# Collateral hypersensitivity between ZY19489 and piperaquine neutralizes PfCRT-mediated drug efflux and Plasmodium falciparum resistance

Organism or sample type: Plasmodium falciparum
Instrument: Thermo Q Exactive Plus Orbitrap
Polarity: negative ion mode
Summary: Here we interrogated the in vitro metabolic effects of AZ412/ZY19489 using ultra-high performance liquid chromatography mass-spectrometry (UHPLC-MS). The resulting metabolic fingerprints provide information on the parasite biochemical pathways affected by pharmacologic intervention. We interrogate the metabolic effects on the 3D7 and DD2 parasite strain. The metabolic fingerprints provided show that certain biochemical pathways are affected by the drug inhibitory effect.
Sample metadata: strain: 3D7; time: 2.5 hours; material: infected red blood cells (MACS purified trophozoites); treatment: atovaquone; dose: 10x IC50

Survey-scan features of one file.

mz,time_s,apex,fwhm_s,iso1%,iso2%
196.939,871,5.0e5,80,-,-
160.936,871,1.4e5,63,-,-
303.084,871,6.7e4,6,-,-
161.082,871,3.3e5,8,7,-
213.078,871,9.5e4,7,-,-
231.124,872,7.4e4,7,-,-
664.120,873,1.2e5,7,25,-
304.080,873,9.1e4,6,-,-
281.123,873,7.9e4,6,-,-
179.035,874,3.9e5,6,11,-
340.214,874,6.9e4,51,-,-
201.114,874,5.8e4,12,-,-
259.098,875,1.3e5,7,-,-
219.124,875,8.4e4,7,-,-
261.096,875,8.1e4,28,-,-
189.095,876,2.9e5,8,8,-
258.102,876,8.6e4,8,-,-
251.112,876,1.4e5,9,-,-
235.119,876,9.1e4,7,-,-
227.093,876,7.2e4,7,-,-
188.098,876,6.6e4,9,-,-
250.116,876,6.5e4,7,-,-
229.109,877,2.2e5,5,14,-
286.240,879,4.8e5,10,16,-
196.977,879,1.0e5,6,-,-
199.062,879,9.7e4,8,-,-
215.177,879,6.7e4,30,-,-
199.098,880,1.3e5,14,-,-
415.356,882,2.5e5,11,27,-
377.137,882,6.4e4,6,34,-
422.089,882,4.8e5,6,14,4
215.093,882,3.4e5,7,11,-
158.083,882,9.8e4,17,-,-
169.049,882,6.0e4,72,-,-
243.124,882,5.5e4,7,-,-
305.046,883,4.5e5,6,11,-
233.104,883,2.6e5,42,-,-
303.084,884,1.1e5,6,-,-
272.115,884,1.3e5,7,13,-
157.051,884,1.2e5,7,-,-
228.125,885,1.0e5,8,-,-
268.120,885,4.7e5,7,15,-
211.098,885,1.7e5,10,11,-
191.093,887,2.0e5,15,-,-
182.989,887,1.5e5,25,-,-
163.041,887,7.3e4,7,-,-
175.020,887,5.5e4,8,-,-
229.109,888,1.1e5,7,-,-
205.072,889,8.1e4,7,-,-
355.262,891,2.0e5,10,23,-
313.131,891,1.1e5,12,18,-
198.078,892,3.9e5,7,10,-
233.159,892,6.7e4,18,-,-
457.605,892,6.3e4,7,49,-
373.152,893,6.0e4,6,-,-
495.082,894,7.2e4,7,-,-
232.156,894,5.1e5,20,-,-
172.099,894,2.8e5,41,9,-
481.086,894,9.4e4,6,18,-
174.961,894,7.5e4,24,-,-
385.188,894,6.6e4,6,-,-
333.112,895,2.1e5,7,16,34
341.040,895,7.6e4,6,-,-
163.062,895,6.8e4,7,-,-
344.136,895,5.6e4,7,-,-
226.997,895,6.6e4,5,-,-
208.135,896,3.2e5,11,14,-
217.072,897,4.2e5,7,10,-
151.020,897,1.2e5,54,-,-
462.069,898,6.1e4,6,-,-
218.032,898,3.9e5,37,-,-
219.028,898,3.2e5,37,16,-
262.039,898,3.1e5,35,-,-
263.035,898,2.1e5,35,-,-
217.035,898,2.0e5,38,-,-
261.043,898,1.9e5,35,-,-
220.027,898,1.1e5,36,-,-
219.088,898,9.8e4,64,-,-
165.039,898,6.6e4,33,-,-
219.031,898,5.6e4,38,-,-
203.035,899,8.7e4,40,-,-
224.057,899,7.7e4,6,-,-
260.046,899,6.4e4,34,-,-
202.039,899,6.0e4,52,-,-
187.062,900,7.2e4,12,-,-
191.093,901,1.5e5,17,-,-
304.178,901,8.2e4,20,-,-
172.070,902,1.3e5,5,-,-
244.156,902,1.1e5,16,-,-
151.023,902,8.2e4,65,-,-
131.014,902,7.5e4,31,-,-
275.151,902,5.9e4,85,-,-
169.088,903,1.5e5,30,-,-
238.038,903,9.1e4,36,-,-
239.035,903,8.0e4,37,-,-
195.027,903,1.3e5,50,-,-
344.136,903,7.2e4,7,-,-
323.132,903,6.8e4,7,-,-
163.062,904,9.9e4,6,-,-
481.086,904,9.5e4,6,17,-
